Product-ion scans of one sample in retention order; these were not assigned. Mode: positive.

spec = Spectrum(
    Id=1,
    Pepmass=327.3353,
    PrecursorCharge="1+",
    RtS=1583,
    productMz=np.array([174.8913,239.3035,250.9251,263.3089,267.1693,271.2079,281.2940,291.2146,295.3646,309.2848]),
    int=np.array([8,6,100,8,15,5,34,10,6,32])
)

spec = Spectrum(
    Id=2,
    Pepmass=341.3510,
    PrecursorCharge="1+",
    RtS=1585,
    productMz=np.array([209.1588,267.1624,269.2506,281.1672,285.2352,295.2228,305.3389,313.3195,323.2776,324.1777]),
    int=np.array([17,19,55,26,48,38,17,35,100,21])
)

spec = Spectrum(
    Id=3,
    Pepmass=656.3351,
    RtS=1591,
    productMz=np.array([341.1601,371.3565,533.2680,558.5876,600.4385,612.4283,621.5050,638.6705,639.5471,640.3399]),
    int=np.array([27,28,23,20,26,21,26,77,100,19])
)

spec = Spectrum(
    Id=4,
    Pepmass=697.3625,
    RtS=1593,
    productMz=np.array([556.5412,573.4680,577.7793,598.8083,599.5375,605.0623,637.3103,638.3365,654.5009,679.4449]),
    int=np.array([6,5,18,5,100,5,34,5,9,10])
)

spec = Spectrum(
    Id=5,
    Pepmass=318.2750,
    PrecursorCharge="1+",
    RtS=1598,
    productMz=np.array([115.1538,157.0774,208.1148,209.0628,230.2381,233.0697,282.3269,290.8451,300.3326,301.3579]),
    int=np.array([27,33,9,53,11,29,19,9,100,52])
)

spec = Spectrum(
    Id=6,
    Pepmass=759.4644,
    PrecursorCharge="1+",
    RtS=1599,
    productMz=np.array([217.0522,219.0631,468.1866,524.2046,574.1592,605.5358,630.1826,686.5251,741.6393,742.5322]),
    int=np.array([11,22,31,100,7,12,77,17,13,13])
)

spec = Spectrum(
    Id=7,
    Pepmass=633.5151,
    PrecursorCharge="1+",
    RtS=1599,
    productMz=np.array([194.1146,208.1306,220.1302,318.2396,320.2553,336.2501,633.5162]),
    int=np.array([75,5,100,18,18,18,32])
)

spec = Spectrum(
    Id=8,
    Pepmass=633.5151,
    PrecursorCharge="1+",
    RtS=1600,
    productMz=np.array([220.1913,233.2594,265.2878,267.3203,293.3351,336.2489,481.4065,560.1405,615.3732,633.5154]),
    int=np.array([7,8,16,6,31,6,11,6,10,100])
)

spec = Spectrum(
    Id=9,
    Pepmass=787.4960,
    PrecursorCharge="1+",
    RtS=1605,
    productMz=np.array([503.2263,521.1005,524.3135,615.5168,646.4965,657.6295,689.5350,744.3325,769.4745,770.6426]),
    int=np.array([44,68,79,32,94,34,41,52,100,66])
)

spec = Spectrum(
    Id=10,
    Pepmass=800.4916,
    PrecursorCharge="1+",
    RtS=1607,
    productMz=np.array([579.5320,615.4303,659.4976,702.6530,713.5331,741.4491,757.4497,764.5458,782.4749,800.4861]),
    int=np.array([8,10,15,7,8,17,27,6,100,93])
)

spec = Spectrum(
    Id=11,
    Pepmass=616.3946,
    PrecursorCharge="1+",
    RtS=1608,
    productMz=np.array([177.1516,318.3316,336.3665,392.3469,393.1148,475.2349,557.4145,558.7820,607.4031,608.5201]),
    int=np.array([7,9,13,100,8,5,8,7,6,7])
)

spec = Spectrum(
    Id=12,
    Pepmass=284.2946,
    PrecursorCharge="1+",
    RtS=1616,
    productMz=np.array([185.1544,247.2426,248.2054,249.2120,266.2471,267.2398]),
    int=np.array([4,7,55,47,96,100])
)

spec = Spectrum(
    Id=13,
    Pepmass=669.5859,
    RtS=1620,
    productMz=np.array([230.1098,256.2033,280.2761,296.2129,298.2628,332.2191,354.2830,571.4286,611.6353,651.6208]),
    int=np.array([13,21,38,13,77,18,32,13,100,14])
)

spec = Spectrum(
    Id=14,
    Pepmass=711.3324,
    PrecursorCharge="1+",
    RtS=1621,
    productMz=np.array([370.2674,444.2619,448.4494,626.8796,629.4346,630.4170,640.7961,692.7432,693.4558,695.6606]),
    int=np.array([95,59,83,94,55,74,68,73,100,60])
)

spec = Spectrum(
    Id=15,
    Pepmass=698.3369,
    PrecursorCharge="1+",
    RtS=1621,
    productMz=np.array([329.0965,541.1561,542.1591,597.2189,598.2218,653.2803,654.2840]),
    int=np.array([8,12,31,23,100,6,93])
)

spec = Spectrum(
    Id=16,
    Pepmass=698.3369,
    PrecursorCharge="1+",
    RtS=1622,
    productMz=np.array([508.2559,586.4233,600.5725,601.5363,638.3635,641.4041,643.4398,654.2124,680.4591,681.5078]),
    int=np.array([27,28,100,46,27,31,42,43,84,77])
)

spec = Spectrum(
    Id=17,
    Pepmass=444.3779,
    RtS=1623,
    productMz=np.array([164.2129,302.2837,311.2690,332.2219,339.3119,342.3134,381.2957,426.3481,429.0238,444.3730]),
    int=np.array([18,21,40,15,16,34,32,98,100,78])
)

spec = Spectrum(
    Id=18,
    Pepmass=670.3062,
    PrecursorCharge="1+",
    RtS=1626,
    productMz=np.array([341.2299,366.1902,462.2719,573.6193,584.3690,587.3830,607.6132,642.2012,643.3653,653.4755]),
    int=np.array([41,26,29,74,28,34,27,24,26,100])
)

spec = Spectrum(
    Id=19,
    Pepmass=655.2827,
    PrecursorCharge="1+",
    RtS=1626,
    productMz=np.array([329.0967,330.0990,331.0926,410.0661,411.0605,542.1585,543.1573,598.2206,599.2199,655.2834]),
    int=np.array([6,7,7,6,10,16,49,14,100,43])
)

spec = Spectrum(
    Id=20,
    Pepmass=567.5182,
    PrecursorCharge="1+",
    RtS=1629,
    productMz=np.array([286.2875,393.3969,426.2672,482.0320,507.3524,509.3014,526.4027,531.2084,545.3269,549.3773]),
    int=np.array([20,19,43,19,30,39,27,26,18,100])
)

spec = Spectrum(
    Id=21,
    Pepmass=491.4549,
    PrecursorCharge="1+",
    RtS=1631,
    productMz=np.array([209.2617,210.1168,227.1332,320.2661,403.0879,473.4761,474.4381]),
    int=np.array([7,100,48,9,4,20,67])
)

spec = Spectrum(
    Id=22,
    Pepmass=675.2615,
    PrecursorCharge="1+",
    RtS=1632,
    productMz=np.array([407.1089,408.1107]),
    int=np.array([100,72])
)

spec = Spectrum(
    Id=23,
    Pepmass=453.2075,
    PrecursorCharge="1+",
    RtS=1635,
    productMz=np.array([172.1545,207.1688,278.2101,325.3751,407.4114,408.1746,411.2084,425.4136,434.7271,435.3688]),
    int=np.array([31,7,23,53,28,100,23,10,8,97])
)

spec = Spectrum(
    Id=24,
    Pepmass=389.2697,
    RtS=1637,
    productMz=np.array([170.1553,186.0686,206.0575,291.2265,306.1647,329.2409,337.0751,371.3448,372.2248,389.2731]),
    int=np.array([12,4,35,7,43,5,5,19,100,46])
)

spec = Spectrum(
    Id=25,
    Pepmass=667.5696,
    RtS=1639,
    productMz=np.array([299.3097,327.3092,506.3204,560.3173,579.9478,583.0918,607.2535,610.2329,611.4309,649.4481]),
    int=np.array([69,44,53,39,47,44,40,100,41,89])
)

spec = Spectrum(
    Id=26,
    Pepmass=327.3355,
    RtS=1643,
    productMz=np.array([174.8510,215.1523,251.0197,267.2999,269.7935,281.2680,309.2699,311.3489]),
    int=np.array([8,5,33,14,6,10,13,100])
)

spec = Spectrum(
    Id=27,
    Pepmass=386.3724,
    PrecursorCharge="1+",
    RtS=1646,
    productMz=np.array([109.1414,241.2060,274.2560,312.3398,326.2608,330.1898,331.0199,341.1824,343.1857,368.4492]),
    int=np.array([21,19,16,59,50,18,20,19,26,100])
)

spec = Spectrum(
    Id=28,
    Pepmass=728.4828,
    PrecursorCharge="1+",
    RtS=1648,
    productMz=np.array([184.0129,225.1258,543.3690,545.4059,605.5007,630.5555,668.2755,684.4281,685.4650,710.5430]),
    int=np.array([100,4,5,6,11,7,5,6,19,7])
)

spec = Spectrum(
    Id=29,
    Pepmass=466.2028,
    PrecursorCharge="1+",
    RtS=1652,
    productMz=np.array([294.3145,312.3256,392.2932]),
    int=np.array([100,27,6])
)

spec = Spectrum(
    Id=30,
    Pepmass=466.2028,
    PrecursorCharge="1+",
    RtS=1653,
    productMz=np.array([294.3625,312.3120,323.3545,421.4029,423.3643,447.5422,448.3566,449.3966]),
    int=np.array([9,25,4,11,4,11,100,9])
)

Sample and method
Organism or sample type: Mus musculus
MS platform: LTQ Orbitrap Velos
Preparation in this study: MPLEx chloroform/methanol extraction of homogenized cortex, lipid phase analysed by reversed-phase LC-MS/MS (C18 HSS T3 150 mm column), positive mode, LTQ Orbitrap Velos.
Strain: C57BL/6J
Treatment: wild-type West Nile virus
Method: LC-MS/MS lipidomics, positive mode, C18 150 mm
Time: 6 days
Extract: MPLEx chloroform/methanol, lipid phase
Material: brain cortex
Title: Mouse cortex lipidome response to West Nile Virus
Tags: omics, lipidomics, WNV
MassIVE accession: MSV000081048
